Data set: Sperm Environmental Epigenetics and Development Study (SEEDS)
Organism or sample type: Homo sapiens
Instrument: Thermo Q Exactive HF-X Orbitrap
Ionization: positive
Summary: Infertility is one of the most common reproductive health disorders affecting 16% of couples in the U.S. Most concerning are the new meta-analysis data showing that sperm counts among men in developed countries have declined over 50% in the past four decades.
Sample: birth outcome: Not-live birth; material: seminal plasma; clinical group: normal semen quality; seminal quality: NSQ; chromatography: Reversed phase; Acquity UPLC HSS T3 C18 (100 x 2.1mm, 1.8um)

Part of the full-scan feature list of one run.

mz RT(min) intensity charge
257.1898 12.41 2.3e6 -
159.1169 12.41 2.1e6 -
94.0414 12.41 2.1e6 -
147.1169 12.41 2.1e6 -
129.0699 12.41 2.0e6 -
121.0649 12.41 1.7e6 -
119.0856 12.41 1.6e6 -
107.0492 12.41 1.6e6 -
93.0699 12.41 1.5e6 -
109.0649 12.41 1.4e6 -
207.1374 12.41 1.3e6 -
161.1325 12.41 1.2e6 -
335.1824 12.41 1.1e6 -
135.1169 12.41 1.0e6 -
121.1013 12.41 9.7e5 -
107.0856 12.41 9.5e5 -
147.1200 12.41 8.2e5 -
376.2594 12.46 2.6e7 -
263.1253 12.46 7.6e6 -
181.1223 12.46 3.6e6 -
230.2478 12.46 2.0e6 -
303.2317 12.48 1.6e7 -
249.1097 12.48 6.3e6 -
205.1587 12.48 1.0e6 -
299.1827 12.51 2.9e6 -
271.1878 12.53 1.2e6 -
120.9794 12.56 2.1e7 -
151.0053 12.56 2.0e7 -
134.1176 12.56 1.8e7 -
168.9803 12.56 1.7e7 -
134.9965 12.56 6.9e6 -
295.2266 12.56 5.3e6 1
357.2035 12.56 3.1e6 -
177.0183 12.56 8.5e5 -
237.1461 12.59 7.4e6 -
219.1380 12.59 1.8e6 -
309.2034 12.59 7.7e5 -
127.1119 12.61 7.7e5 -
244.2635 12.64 3.9e6 -
277.1798 12.64 3.6e6 -
353.2298 12.66 1.3e7 -
331.2478 12.66 2.5e6 -
313.2372 12.66 1.4e6 -
116.9840 12.66 1.3e6 -
249.1460 12.69 3.3e6 -
120.9795 12.72 2.1e7 -
167.0703 12.72 1.1e7 -
149.0598 12.72 2.9e6 -
253.1410 12.72 2.4e6 -
255.1565 12.72 1.4e6 -
95.0492 12.72 1.4e6 -
143.1068 12.72 1.2e6 -
141.0911 12.74 1.4e7 -
182.0236 12.77 1.3e7 1
317.1723 12.77 9.3e6 -
151.0053 12.79 2.1e7 -
209.1536 12.79 2.4e6 -
267.1565 12.79 1.1e6 -
389.2297 12.82 1.2e7 -
349.2372 12.82 2.3e6 -
244.2635 12.85 4.5e6 -
335.2216 12.85 3.5e6 -
103.9781 12.85 1.7e6 -
430.2953 12.85 1.3e6 1
215.1431 12.93 6.5e6 -
405.1949 12.93 3.5e6 -
373.1686 12.93 3.1e6 -
281.1899 12.93 2.9e6 -
359.2191 12.93 2.7e6 -
423.1675 12.93 1.3e6 -
209.1536 12.93 8.3e5 -
118.9791 12.95 1.9e7 -
163.9876 12.95 1.3e7 -
349.1984 12.95 2.4e6 -
180.0283 12.95 8.7e5 -
335.2215 13.00 2.7e7 -
253.1409 13.03 1.7e6 -
116.9840 13.03 1.4e6 -
389.2297 13.05 3.4e6 -
283.1878 13.08 6.8e6 -
251.1616 13.08 3.3e6 -
243.1954 13.08 2.6e6 -
144.9809 13.08 2.5e6 -
225.1462 13.08 1.8e6 -
301.1321 13.08 1.0e6 -
151.0164 13.08 9.1e5 -
211.1692 13.08 8.1e5 -
319.2265 13.11 1.9e7 1
275.1615 13.11 1.5e7 1
134.9965 13.11 6.0e6 -
111.1169 13.11 5.3e6 -
199.1692 13.11 5.1e6 -
253.1797 13.11 5.0e6 -
333.2420 13.11 3.7e6 -
385.1983 13.11 2.8e6 -
197.1172 13.11 2.8e6 -
407.2103 13.11 2.2e6 -
273.2210 13.11 2.2e6 -
217.1798 13.11 1.4e6 -
331.1901 13.11 1.1e6 -
273.1095 13.13 1.6e7 -
149.0232 13.13 4.9e6 -
163.0390 13.13 2.4e6 -
181.0495 13.13 2.1e6 -
251.1274 13.13 1.7e6 -
185.1537 13.13 8.1e5 -
337.2371 13.16 7.9e6 -
219.1744 13.16 1.9e6 -
355.1878 13.16 1.2e6 -
403.2454 13.18 4.4e6 -
345.2423 13.18 2.0e6 -
120.9794 13.21 2.3e7 -
163.9875 13.21 1.3e7 -
357.2034 13.21 6.4e6 -
317.2110 13.21 3.6e6 -
296.2195 13.26 3.8e6 -
228.1958 13.26 2.8e6 -
221.1511 13.26 9.6e5 -
118.9790 13.29 1.8e7 -
353.2296 13.29 1.6e7 -
295.2266 13.29 3.7e6 -
256.2269 13.32 3.0e6 -
310.2350 13.32 2.4e6 -
209.1166 13.32 1.1e6 -
134.1176 13.34 1.9e7 -
151.0053 13.37 2.1e7 1
311.2190 13.37 5.4e6 -
387.2140 13.37 1.7e6 -
191.1794 13.40 1.6e7 -
223.2056 13.40 1.1e7 -
135.1169 13.40 7.8e6 -
153.1275 13.40 7.0e6 -
121.1013 13.40 1.4e6 -
251.1979 13.40 1.3e6 -
107.0856 13.40 1.3e6 -
355.1878 13.40 7.8e5 -
118.9790 13.45 1.8e7 -
269.1721 13.45 2.2e6 -
103.0067 13.47 4.1e6 -
317.1721 13.47 3.4e6 -
136.0044 13.47 3.1e6 -
185.9741 13.47 1.0e6 -
120.9794 13.50 2.6e7 -
134.1176 13.50 1.9e7 -
191.1794 13.55 2.0e7 -
118.9791 13.55 1.8e7 -
223.2056 13.55 1.5e7 -
209.1899 13.55 1.3e7 -
299.1615 13.55 1.3e7 -
135.1168 13.55 9.6e6 -
153.1274 13.55 8.5e6 -
221.1172 13.55 4.7e6 -
109.1013 13.55 2.5e6 -
95.0855 13.55 2.1e6 -
121.1012 13.55 1.9e6 -
107.0856 13.55 1.4e6 -
241.1773 13.58 5.7e6 -
272.2945 13.58 2.3e6 -
293.2084 13.63 2.3e6 -
331.1877 13.63 1.5e6 -
135.0329 13.65 3.7e6 -
132.9583 13.68 1.1e7 1
134.9965 13.68 5.8e6 -
120.9794 13.73 2.7e7 -
70.9805 13.73 8.4e5 -
151.0053 13.76 2.2e7 -
118.9790 13.76 1.8e7 -
150.0156 13.76 3.4e6 -
272.2946 13.76 2.1e6 -
277.1797 13.78 2.1e7 -
299.1616 13.78 1.2e7 -
331.1877 13.78 6.9e6 -
316.2845 13.78 3.1e6 1
161.0961 13.78 3.0e6 -
337.0747 13.78 2.1e6 -
249.1851 13.83 1.5e6 -
289.1771 13.83 1.3e6 -
235.1692 13.86 2.8e7 -
134.1176 13.86 2.2e7 -
163.9875 13.86 1.5e7 -
181.0384 13.86 1.1e7 -
122.9749 13.86 1.1e7 -
73.0648 13.86 8.3e6 -
121.9873 13.86 7.9e6 -
253.2136 13.86 6.5e6 -
177.0071 13.86 6.0e6 -
201.0434 13.86 4.8e6 -
337.2347 13.86 2.3e6 -
120.9794 13.89 2.7e7 -
221.1511 13.89 1.9e6 -
219.1379 13.89 1.7e6 -
219.1743 13.94 5.8e6 -
233.0696 13.94 1.5e6 -
174.9756 13.94 1.3e6 -
344.3157 13.94 8.7e5 -
255.0206 13.94 7.7e5 -
335.2189 13.97 9.5e5 -
293.1269 13.97 8.4e5 -
215.0831 13.97 7.8e5 -
149.0100 13.99 2.1e6 -
381.2610 13.99 1.1e6 -
281.1721 14.02 2.8e6 -
301.1408 14.02 2.3e6 -
191.0855 14.04 5.0e6 -
172.9789 14.12 2.0e6 -
120.9794 14.15 2.8e7 -
163.9767 14.15 1.2e7 -
129.0303 14.15 9.4e6 -
337.2347 14.15 4.6e6 -
221.1537 14.15 1.0e6 -
365.1359 14.18 7.3e6 -
243.1355 14.18 4.0e6 -
163.0754 14.18 3.2e6 -
161.0962 14.18 3.0e6 -
289.1772 14.18 2.2e6 -
151.0053 14.20 2.1e7 -
122.9749 14.20 1.1e7 1
132.9583 14.20 1.1e7 -
121.9873 14.20 8.7e6 -
140.0764 14.20 5.9e6 -
255.1928 14.20 5.3e6 -
134.1176 14.23 2.3e7 -
99.0805 14.23 1.6e7 1
73.0648 14.23 8.6e6 -
339.2504 14.26 1.1e7 -
149.0232 14.31 2.1e7 -
313.1432 14.34 1.5e7 -
129.0303 14.34 9.8e6 -
342.3364 14.34 2.4e6 -
291.2291 14.36 2.2e6 -
163.0389 14.39 2.8e7 1
181.0495 14.39 2.7e7 1
279.1588 14.39 2.2e7 1
150.0267 14.39 4.5e6 -
205.0859 14.39 2.6e6 -
121.0285 14.39 1.9e6 -
281.1720 14.39 1.2e6 -
195.0649 14.39 1.0e6 -
117.9822 14.41 1.1e6 -
171.0095 14.41 8.9e5 -
168.9803 14.44 2.4e7 -
118.9791 14.44 1.7e7 -
163.9875 14.44 1.6e7 -
132.9583 14.44 1.1e7 -
131.9615 14.44 3.5e6 -
165.0609 14.44 2.4e6 -
138.9835 14.44 1.3e6 -
356.3520 14.44 1.2e6 -
186.9819 14.44 8.3e5 -
118.9790 14.47 1.6e7 -
339.2504 14.52 1.1e7 -
219.1743 14.52 5.5e6 -
313.2735 14.52 2.8e6 -
293.2084 14.52 2.6e6 1
289.1773 14.55 1.8e6 -
372.3472 14.63 3.8e6 -
151.0053 14.65 2.1e7 -
99.0805 14.65 1.5e7 -
122.9749 14.65 1.1e7 -
129.0303 14.65 1.0e7 -
269.2085 14.65 1.8e6 -
295.2241 14.71 1.8e6 -
163.9876 14.73 1.6e7 1
123.0993 14.73 1.2e6 -
269.2084 14.78 3.3e6 -
150.0084 14.78 1.1e6 -
87.0805 14.81 1.9e7 -
283.2241 14.81 1.0e6 -
176.9744 14.81 8.6e5 -
163.9876 14.84 1.6e7 -
99.0805 14.84 1.4e7 -
122.9749 14.84 1.3e7 -
129.0303 14.84 1.2e7 1
133.0347 14.84 7.9e6 1
154.9557 14.84 5.0e6 -
315.1929 14.84 3.0e6 -
153.9589 14.84 1.9e6 -
156.9529 14.84 1.6e6 -
217.0158 14.84 1.3e6 -
317.2084 14.84 9.8e5 -
121.9873 14.86 9.3e6 -
344.3157 14.86 2.1e6 -
313.2346 14.86 1.8e6 -
263.1979 14.89 8.6e5 -
151.0053 14.92 2.1e7 -
370.3678 14.92 2.2e6 -
93.0547 14.92 2.0e6 -
196.0138 14.92 1.0e6 -
185.9850 14.92 8.3e5 -
219.0161 14.97 1.1e6 -
163.9876 15.00 1.5e7 1
199.1693 15.02 7.5e6 -
111.1169 15.02 7.2e6 -
87.0805 15.05 2.6e7 -
397.2925 15.05 1.9e6 -
307.2242 15.08 1.4e6 -
425.2146 15.10 1.1e7 1
395.2768 15.10 3.6e6 -
73.0648 15.13 1.4e7 -
319.2242 15.13 3.6e6 1
321.2398 15.13 2.0e6 1
311.2191 15.13 1.4e6 -
305.2466 15.16 3.0e6 -
122.9749 15.18 1.3e7 -
134.1176 15.21 2.7e7 -
168.9803 15.21 2.5e7 -
163.9876 15.21 1.5e7 -
760.3642 15.21 1.3e6 1
139.0700 15.21 8.7e5 -
758.8664 15.24 1.2e6 2
151.0053 15.26 2.0e7 -
83.0604 15.26 1.3e7 -
757.8671 15.26 9.5e5 -
283.2242 15.29 3.2e6 -
759.8639 15.29 1.9e6 1
327.2503 15.34 1.3e6 -
309.2398 15.34 8.8e5 -
151.0053 15.37 1.8e7 -
73.0648 15.37 1.5e7 -
331.2241 15.37 1.2e6 -
307.2242 15.40 1.3e6 -
321.2399 15.42 1.0e7 1
228.2322 15.42 2.6e6 -
369.3515 15.42 2.1e6 1
375.2504 15.42 1.1e6 -
299.2579 15.42 9.3e5 -
73.0648 15.45 1.6e7 -
163.9876 15.45 1.3e7 -
129.0303 15.45 1.3e7 -
199.0111 15.45 1.3e7 -
283.2630 15.45 1.0e6 -
116.9859 15.48 2.0e7 -
151.0053 15.48 1.8e7 -
419.2768 15.48 1.1e6 -
365.1934 15.50 3.3e6 -
285.2423 15.53 2.8e7 -
387.2052 15.53 5.2e6 -
313.2735 15.53 3.4e6 -
95.0856 15.53 1.7e6 -
297.2398 15.55 3.9e6 -
129.0303 15.61 1.4e7 -
172.9788 15.61 1.1e6 -
425.1094 15.63 9.8e5 -
104.1070 15.66 1.1e7 -
311.2554 15.69 1.7e6 -
297.2398 15.71 4.7e6 -
168.9803 15.74 2.5e7 -
341.2661 15.74 3.7e6 -
107.0492 15.74 3.6e6 -
427.2455 15.74 1.6e6 -
149.0122 15.79 2.6e7 -
75.0441 15.79 1.4e7 -
167.9828 15.79 1.4e7 -
151.0053 15.87 1.8e7 -
553.4595 15.87 2.9e6 1
277.2136 15.87 1.6e6 -
82.9449 15.93 9.5e5 -
171.1380 15.93 9.1e5 -
129.0303 15.95 1.8e7 -
355.2817 15.95 1.2e6 -
309.2761 15.95 1.0e6 -
73.0648 15.98 1.8e7 -
75.0441 15.98 1.7e7 -
122.9749 15.98 1.4e7 -
652.5154 15.98 3.2e6 -
510.3557 15.98 9.9e5 -
167.9827 16.01 2.1e7 -
83.0604 16.01 1.6e7 -
199.0111 16.01 1.5e7 -
325.2137 16.01 1.2e6 -
90.9767 16.01 9.7e5 -
337.2710 16.06 1.3e7 -
297.2786 16.06 3.1e6 -
311.2555 16.06 2.5e6 -
338.3416 16.06 2.1e6 -
350.9874 16.06 9.9e5 -
335.2554 16.08 1.6e6 -
167.9827 16.11 2.5e7 -
101.0962 16.11 2.2e7 -
151.0053 16.11 1.7e7 -
464.3135 16.11 1.7e7 -
122.9749 16.11 1.4e7 1
201.0065 16.11 6.1e6 -
173.0785 16.11 4.2e6 -
156.9562 16.11 3.8e6 -
96.0420 16.11 3.1e6 -
136.9542 16.11 2.3e6 -
129.0523 16.11 1.8e6 -
88.3148 16.18 2.7e7 -
109.1013 16.18 1.8e7 -
139.0730 16.18 1.8e7 -
525.3801 16.18 1.6e7 1
433.2093 16.18 1.2e7 -
81.0699 16.18 8.5e6 -
431.2090 16.18 8.1e6 1
78.3169 16.18 8.1e6 -
813.6853 16.18 7.6e6 1
407.2747 16.18 7.4e6 -
123.1169 16.18 6.2e6 -
337.2920 16.18 4.9e6 -
